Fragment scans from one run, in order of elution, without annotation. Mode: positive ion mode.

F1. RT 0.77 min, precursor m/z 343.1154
343.1111 811
315.1520 80
306.1310 86
279.1598 161
260.9846 96
240.2679 178
240.2306 999
229.1663 103
229.0477 861
209.1103 173
129.0452 96
97.1106 99
83.0877 272
69.0531 94
61.0822 89
60.0762 96

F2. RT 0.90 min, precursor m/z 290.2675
269.9164 136
250.0688 114
245.2133 97
242.2445 643
238.2642 107
205.9690 106
174.8137 103
165.1145 235
165.0906 376
161.0947 168
144.0856 135
122.0774 135
121.0605 311
118.0852 130
109.1177 180
88.0795 999
84.0779 273
58.0630 804
45.0468 140
45.0351 148
44.0461 133
43.0040 104

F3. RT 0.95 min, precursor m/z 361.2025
279.1679 268
278.2422 344
274.1352 337
231.1286 299
225.1338 197
208.0802 333
207.1161 197
197.0905 247
175.9245 384
173.1011 301
171.0686 384
161.0978 251
157.0945 237
147.1268 262
147.0817 999
135.0778 259
121.0636 715
119.0478 201
115.0691 371
107.0883 190
93.0769 496
91.0443 277

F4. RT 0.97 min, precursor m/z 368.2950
360.9096 131
333.2412 138
333.1912 82
232.0521 117
217.1308 80
206.1906 84
206.1507 122
203.0649 151
189.1638 87
161.0876 159
149.0627 91
101.1124 148
101.0929 348
89.0580 544
85.0303 999
83.0834 589
69.0675 310
59.0648 127
59.0479 175
57.0709 325
45.0555 93
45.0314 546

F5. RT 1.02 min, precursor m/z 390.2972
346.0173 105
335.0758 109
333.1776 241
280.9229 118
251.1852 130
240.1623 481
239.8736 105
227.2853 123
220.1202 112
203.0406 790
202.0525 547
201.1095 198
201.0376 341
194.1568 123
173.9264 113
166.0719 107
139.9376 270
135.8428 215
114.0103 105
85.0908 137
85.0233 999
76.9964 122

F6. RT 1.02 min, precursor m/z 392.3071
392.3087 999
259.7682 33
234.7588 37
189.1628 66
175.1187 58
144.1229 98
144.0917 150
119.0908 151
99.0797 33
99.0478 40
98.0456 66
85.0255 446
73.0246 165
57.0687 57

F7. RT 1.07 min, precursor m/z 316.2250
316.2268 999
286.0213 261
274.9673 145
266.0959 128
245.2178 160
238.0525 276
201.1162 471
163.1424 269
159.0616 298
152.1189 119
130.0621 366
129.1011 145
129.0675 471
119.0012 119
102.8927 222
102.0887 156
85.0386 172
83.0809 719
67.0585 150
54.0756 138
50.0233 119
43.0197 723

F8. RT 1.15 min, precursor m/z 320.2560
320.2527 634
313.8621 129
280.3496 131
249.2513 143
207.1186 235
207.0646 999
202.1030 171
197.9771 147
195.2146 133
188.9492 143
159.0462 853
139.8493 245
72.0773 233

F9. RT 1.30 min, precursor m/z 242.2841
242.2813 999
208.1518 61
200.9471 102
195.2378 59
149.0321 56
135.0925 97
129.0666 132
109.0799 97
104.0083 70
95.0830 219
72.0563 162
57.0716 263
50.0035 67
45.0588 67

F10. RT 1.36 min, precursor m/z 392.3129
392.3080 999
385.7220 165
369.3715 91
275.1766 105
264.0761 85
226.1796 87
223.9030 83
210.2698 76
209.1836 130
203.0365 165
166.0761 83
162.1278 102
155.1375 76
127.0144 99
114.0554 114
91.8610 76

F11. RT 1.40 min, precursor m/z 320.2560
320.2589 639
296.8561 131
264.3182 151
255.8145 142
240.9068 140
218.0708 131
207.0675 999
201.1663 140
159.0832 300
133.0863 151
70.0165 139
45.0428 230

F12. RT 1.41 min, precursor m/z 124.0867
124.0881 733
104.0606 188
94.0655 206
71.0181 185
42.0327 999

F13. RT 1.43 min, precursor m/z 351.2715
319.7165 150
295.1533 527
291.2393 162
283.9160 142
273.7489 140
234.8199 196
213.9422 154
190.0006 150
169.0544 166
155.1117 999
136.0921 177
96.9262 173
90.9748 201
83.0201 291
81.0171 416
43.0516 379

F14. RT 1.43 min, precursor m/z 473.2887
473.2834 999
470.3034 40
456.9581 37
456.7371 39
433.0957 73
417.0850 120
413.1957 73
403.1215 48
377.2032 50
377.0716 45
319.7166 40
308.0363 36
306.0912 51
301.1746 68
294.8994 34
267.8973 42
257.0803 50
242.7283 53
199.1647 38
199.1321 96
142.8621 58
58.0183 34

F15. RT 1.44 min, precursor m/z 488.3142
445.4097 72
445.2885 363
445.2318 999
428.2297 96
365.2657 206
359.2393 129
325.3241 127
325.2708 549
244.1624 170
195.0010 139
165.1798 62
165.0872 114
163.9985 105
121.1089 71
120.9885 139
120.9596 483
89.1018 72
89.0639 209
81.0881 69
81.0686 141
57.0835 91
57.0681 238

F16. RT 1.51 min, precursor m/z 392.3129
350.4196 126
296.1721 938
289.1577 117
275.1428 446
262.2387 111
253.7246 141
250.1679 191
239.9627 116
211.9563 117
206.0353 116
204.7839 127
161.0163 117
149.0185 141
146.9423 108
137.0391 158
135.1222 999
129.8465 119
119.0576 190
101.9051 128
98.0681 319
82.9963 118
52.9830 138

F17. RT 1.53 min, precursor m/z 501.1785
501.1807 999
438.5219 159
420.3509 128
414.1621 118
414.1129 162
327.1695 114
299.7535 111
296.8729 150
294.7719 91
229.8038 103
222.1208 97
215.2242 108
197.8483 133
172.8222 99
165.0431 148
154.1164 110
113.1046 186
100.8756 97
89.0858 96
89.0576 231
83.0476 192
61.8924 139

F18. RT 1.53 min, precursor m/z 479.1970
323.1833 83
273.0220 217
268.0869 54
267.1371 75
256.1985 71
243.0200 132
227.0985 65
227.0615 107
224.1269 118
214.8956 76
210.2619 57
204.9731 57
179.0565 82
159.0815 67
159.0176 113
147.0206 426
127.0145 999
117.0666 86
117.0082 364
83.0893 102
83.0510 905
55.0522 132

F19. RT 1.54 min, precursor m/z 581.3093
572.7500 156
571.7046 158
563.4006 343
563.3286 856
541.1115 788
520.2943 178
500.8435 568
495.7324 242
439.1452 669
353.6951 277
294.2520 329
288.7377 158
283.2032 329
283.1615 568
258.9851 241
240.8756 158
177.1612 241
177.1000 214
177.0389 171
171.0094 233
111.1460 159
111.1168 999

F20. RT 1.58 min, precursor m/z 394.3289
394.3286 999
390.8838 133
382.1093 73
380.7070 85
361.4258 141
339.3818 74
321.2472 66
282.8140 79
258.0595 65
240.0781 73
227.1999 204
182.0647 90
178.9698 74
140.9261 74
133.0821 74
98.1366 68
71.0819 200

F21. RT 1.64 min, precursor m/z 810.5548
810.5539 999
793.5294 630
555.4003 74
413.2195 75
403.2338 80
353.2064 84
343.1992 190
299.1774 104
291.2276 139
289.2145 78
265.1633 172
247.1970 209
221.1475 103
217.1100 128
212.1321 83
178.1116 161
177.1141 371
135.0757 117
133.0834 351
89.0576 399
87.0425 223
73.0627 156

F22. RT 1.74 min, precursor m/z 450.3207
327.2255 79
255.2089 165
174.1354 68
173.1312 999
159.1137 61

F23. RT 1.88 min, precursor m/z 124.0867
105.1199 87
94.0287 125
83.0737 158
83.0589 313
42.0360 999

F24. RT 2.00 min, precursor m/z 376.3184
376.3140 999
333.3040 70
324.9687 95
300.1125 156
232.1089 115
181.1366 103
135.1136 64
131.8789 66
122.9596 74
99.9719 85
59.0650 135
47.9541 66

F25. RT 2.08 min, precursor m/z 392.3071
373.3128 80
365.0130 88
351.0941 76
336.1096 167
314.8347 73
292.0417 99
262.1696 999
261.9055 80
254.2623 175
200.8412 104
192.1347 134
178.1240 226
164.1045 327
156.0266 97
123.0864 73
122.0630 100
95.0097 103
94.0324 143
81.0204 578

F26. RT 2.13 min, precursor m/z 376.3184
376.3159 999
370.0246 65
325.9101 60
251.7889 64
230.8243 59
219.0231 59
213.7502 123
164.0048 64
146.9220 54
118.0700 55
116.1052 240
98.0677 97
79.0679 73
79.0525 108

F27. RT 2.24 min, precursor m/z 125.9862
115.9693 103
84.9574 487
84.9183 96
84.0594 999
69.0142 102
56.9667 281

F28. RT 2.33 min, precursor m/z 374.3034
374.3051 999
345.3044 113
274.2349 120
265.1040 122
211.0110 117
186.1550 230
166.0708 131
96.0203 122
83.9662 250

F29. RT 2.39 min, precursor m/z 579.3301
509.1566 200
501.9880 231
481.2533 517
457.3270 247
457.2166 247
388.3780 201
367.6558 272
351.1114 214
321.8879 198
310.1012 543
310.0238 444
303.3242 233
301.9752 198
275.2626 231
209.9202 215
198.1991 478
188.8239 207
177.0422 224
175.1538 249
175.1208 999
58.0802 184
50.9197 198

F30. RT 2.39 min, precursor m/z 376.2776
363.3247 319
350.7447 360
325.8697 322
325.8261 287
319.2036 756
277.2003 379
277.1428 943
187.1091 840
158.1532 555
158.1157 999
131.0600 318
112.9699 346
106.1228 317
65.9194 262
57.0701 371

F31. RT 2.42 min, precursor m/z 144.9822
138.8946 112
125.0538 273
97.0020 93
79.0720 101
62.9559 119
62.9282 999
45.0493 139
43.9509 131

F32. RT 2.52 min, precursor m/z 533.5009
518.8175 97
488.2101 104
460.2475 307
451.2590 160
434.0813 125
351.1629 132
338.0609 108
323.7664 115
307.7621 96
297.9345 107
278.2922 166
278.2467 999
278.0757 599
198.0988 104
151.9916 106
142.9514 275
129.9778 104
116.8804 104
104.1097 98
86.0968 281

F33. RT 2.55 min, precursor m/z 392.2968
374.6667 212
370.3002 228
309.2037 265
292.1259 999
281.9169 230
262.1666 227
245.0970 501
241.0408 250
234.8297 295
224.2433 224
199.0218 250
196.1795 254
190.1374 346
190.1197 596
107.0039 224
72.9387 250
40.9594 472

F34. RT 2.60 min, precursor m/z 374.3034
374.3003 999
348.8659 90
336.7420 115
326.3372 707
283.2509 181
266.1433 90
205.1133 98
187.2169 90
182.2049 90
149.9569 87
133.1027 628
105.8611 105
94.9791 91
60.0424 334
55.0691 90
44.0160 98

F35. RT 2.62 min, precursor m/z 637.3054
637.3044 355
582.2370 49
581.2426 999
525.1826 262
469.1121 62
393.0863 59
337.0302 45
57.0698 42

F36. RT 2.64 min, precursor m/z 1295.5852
977.9352 111
977.4396 264
660.2857 68
659.2836 999

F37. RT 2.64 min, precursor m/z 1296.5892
978.4315 207
977.9334 400
977.4390 115
660.2916 403
659.2849 999

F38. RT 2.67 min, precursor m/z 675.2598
675.2670 999
669.1821 106
621.4022 92
553.8896 214
546.8957 183
546.7834 107
546.7529 113
545.2928 141
507.8365 105
496.3438 136
492.2350 123
480.1654 183
434.1882 261
383.7752 98
357.0287 150
354.7530 108
270.6973 99
183.0968 98
180.8349 216
175.1480 183
175.1055 118
146.1006 113

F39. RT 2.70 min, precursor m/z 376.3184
293.2747 429
220.2124 460
213.0611 488
177.1608 999
168.0748 456
143.9829 437
112.0743 566
109.0542 519
81.9269 649
65.8816 452

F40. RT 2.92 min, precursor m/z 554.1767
415.0169 41
371.0977 201
355.0685 999
341.0169 106
281.0503 246
266.9989 421
223.0617 703
207.0323 212
73.0484 185

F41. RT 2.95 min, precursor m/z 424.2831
415.2964 155
376.8060 297
354.7377 144
307.1160 149
290.8600 144
230.0531 262
229.1775 144
202.8242 143
175.9150 209
136.9655 156
96.9923 999
89.0615 475
45.0363 587

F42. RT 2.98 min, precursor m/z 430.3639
414.3618 340
382.1775 99
371.4286 121
352.3331 106
327.1011 101
323.2244 115
311.2854 681
291.0854 145
200.7612 125
161.8257 180
147.0749 238
102.0263 118
69.0655 224
63.9659 168
45.0447 999

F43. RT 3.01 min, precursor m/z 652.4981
635.4882 108
588.2051 52
573.8798 45
507.2692 75
309.3790 73
309.2786 999
251.2696 41
133.0837 128
89.0620 313
45.0325 108

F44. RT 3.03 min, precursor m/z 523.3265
484.1451 116
464.7682 110
463.4160 136
463.3054 999
418.9114 91
401.8437 140
381.2792 197
376.7385 90
365.2751 129
364.1509 94
352.7386 95
340.1012 103
328.8092 116
320.0397 91
274.1380 164
271.2736 115
271.2373 136
267.2124 110
181.0491 179
102.1169 140
102.0890 604
60.0622 90

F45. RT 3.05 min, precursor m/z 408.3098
250.2319 53
250.1773 452
223.1381 49
221.1754 52
206.1469 108
192.1359 173
178.1231 218
178.0768 72
164.1066 165
150.0896 84
136.0702 75
123.0631 61
108.0437 79
94.0261 287
81.0760 45
81.0184 999

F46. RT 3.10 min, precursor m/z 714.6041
710.5459 48
710.4985 53
679.5724 620
579.5325 311
427.4515 43
427.3229 999
426.3256 81
371.2824 41
370.3029 46
327.3494 49
327.2903 295
194.1513 51
157.0599 72
143.1405 52
133.0802 116
118.0990 42
109.0921 43
109.0595 43
95.0832 71

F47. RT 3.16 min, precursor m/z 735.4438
735.4351 999
719.3019 49
685.1941 68
646.6844 53
637.3976 69
579.3884 57
579.3290 82
532.3304 94
487.1061 45
471.6586 57
450.0100 69
443.4062 52
441.4489 45
437.4871 45
418.0049 56
395.1545 49
382.2753 71
318.7574 178
179.9811 45
177.1357 90
157.8616 49
72.0584 46

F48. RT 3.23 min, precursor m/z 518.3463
518.3419 999
516.7396 34
513.9509 30
458.3224 668
421.2956 38
365.8266 45
361.2631 56
236.1264 109
236.0903 305
124.0676 36
120.1054 27
120.0417 273

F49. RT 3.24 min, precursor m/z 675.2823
675.2913 999
659.5010 30
656.5533 38
640.4888 41
640.2527 392
610.4543 49
539.0669 121
521.2298 55
517.9077 34
500.6125 28
429.4744 36
419.2308 62
407.1416 146
401.7706 34
376.1371 38
276.0818 119
211.7724 40
178.1246 86
133.0846 140
103.8593 343
85.0452 33
42.0075 28

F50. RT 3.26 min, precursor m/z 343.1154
343.1192 315
328.9551 127
322.7136 127
315.2955 127
286.3305 141
275.1104 128
274.9879 128
274.7615 121
259.1055 127
241.1834 146
231.0609 282
230.9603 148
229.0506 503
171.0762 999
156.9661 930
119.0893 380
119.0142 128
93.0694 165

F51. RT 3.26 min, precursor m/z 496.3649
426.4914 74
415.1558 80
384.4354 131
366.7161 74
354.0459 80
353.2761 78
349.2205 183
321.9500 75
316.1121 81
270.8113 74
261.9225 87
261.2202 119
252.1987 141
135.1151 124
107.0830 170
98.0922 92
98.0607 999
93.0657 93
89.0589 86
80.0175 75
55.0775 93
55.0530 298

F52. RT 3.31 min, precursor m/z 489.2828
471.3901 47
433.2652 44
421.2931 999
377.1861 94
377.1621 127
356.1364 68
309.2050 53
219.0905 54
91.9989 41
90.9754 170
43.0192 81

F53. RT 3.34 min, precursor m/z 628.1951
429.0878 168
371.0999 226
356.0732 49
355.0683 999
341.0180 203
297.0778 77
281.0494 275
267.0005 312
223.0627 350
207.0263 69
73.0471 163

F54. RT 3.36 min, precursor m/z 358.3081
291.8921 221
269.2444 246
255.2192 197
234.0730 188
172.1154 350
167.9859 191
137.1305 708
130.0560 279
117.8761 203
108.9825 232
106.0861 295
96.9175 577
76.0820 202
68.0481 189
57.0682 999
44.9312 206

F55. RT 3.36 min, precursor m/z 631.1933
573.9906 251
557.1973 226
432.1304 163
432.0975 167
387.9563 276
374.0918 370
358.1180 226
358.0612 650
357.0705 827
356.1284 310
356.0737 915
355.0755 321
344.0054 188
341.0237 175
329.6953 167
312.2465 197
268.0001 277
224.0596 999
223.0568 305
215.1440 594
125.0652 363
73.0549 279

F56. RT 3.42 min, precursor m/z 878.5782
843.5230 144
770.3724 123
749.4359 614
731.4185 768
693.3587 689
675.4344 155
675.3706 443
655.3866 122
637.2887 999
619.3076 307
616.4616 143
593.9897 214
581.3013 218
527.2944 208
471.2238 537
460.0826 125
442.4675 147
435.8535 128
415.1541 298
312.2631 276
173.8207 286
157.1180 206

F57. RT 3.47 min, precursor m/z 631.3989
631.4003 999
581.5955 68
533.2914 78
533.2458 238
533.1918 102
480.2222 71
464.4051 69
462.2674 116
462.2130 251
441.7504 64
378.7711 82
378.3234 97
362.3727 63
355.0703 79
321.7332 82
314.9893 68
309.7709 58
283.1233 63
262.2678 82
241.0754 150
133.0842 79
90.9716 145

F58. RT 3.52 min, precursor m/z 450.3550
361.3687 42
306.2540 47
299.2119 42
244.1644 69
217.2775 466
149.0250 78
101.0316 45
60.0816 999
59.0610 585
43.0354 42

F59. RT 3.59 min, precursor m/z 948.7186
948.7214 999
931.6712 72
880.1932 57
801.4329 36
767.0137 50
763.4027 79
742.2911 73
677.2277 54
662.3558 33
542.3837 61
441.2714 46
429.3862 61
353.2234 67
223.1536 40
199.1742 80
177.1036 144
141.1635 65
133.0806 226
97.1035 59
89.0557 99
71.0839 158
45.0350 117

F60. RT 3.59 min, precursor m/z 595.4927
559.4658 769
447.3398 268
436.2375 322
435.3333 355
399.3356 416
391.3548 548
321.2676 268
319.2523 509
263.2359 999
261.2091 302
221.2164 277
195.1122 377
185.1121 603
179.1414 479
161.1399 395
147.1089 323
141.1549 312
133.0985 316
123.1140 302
111.0773 311
71.0865 564
57.0672 475

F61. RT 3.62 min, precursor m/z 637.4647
621.3113 758
565.2477 478
509.1856 999
453.1208 175
335.1782 264
279.1139 212
271.2054 161
223.0530 127
215.1433 71
184.0731 219
57.0697 58

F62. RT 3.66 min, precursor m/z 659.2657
659.2713 999
653.2349 43
647.8824 43
589.4926 44
587.4142 42
553.0164 44
545.0563 46
538.6037 47
525.1522 43
485.5607 61
480.1458 49
430.3314 49
387.1296 47
372.7125 41
239.9090 43
231.7758 69
216.8004 51
146.9777 64
133.0827 86
117.0921 97

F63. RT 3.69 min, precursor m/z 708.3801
662.4242 43
649.9362 63
621.3130 190
580.9327 58
565.2758 70
343.3288 42
341.0439 40
266.9315 42
170.9397 43
117.0860 49
107.0841 40
88.0756 999

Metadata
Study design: Urine metabolomics of patients with minimal change disease and focal segmental glomerulosclerosis compared with healthy controls, to understand glomerular disease pathophysiology. These runs are pooled urine samples per group acquired for MS/MS in positive mode.
Preparation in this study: Urine frozen at -80 C; analysed by Q-TOF LC-MS/MS in positive mode; pooled group samples injected at two volumes.
Run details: run type: pooled QC; method: Q-TOF LC-MS/MS positive mode
Title: Metabolomics Workbench ST000329 - GNPS - Minimal change disease and focal segmental sclerosis in urine
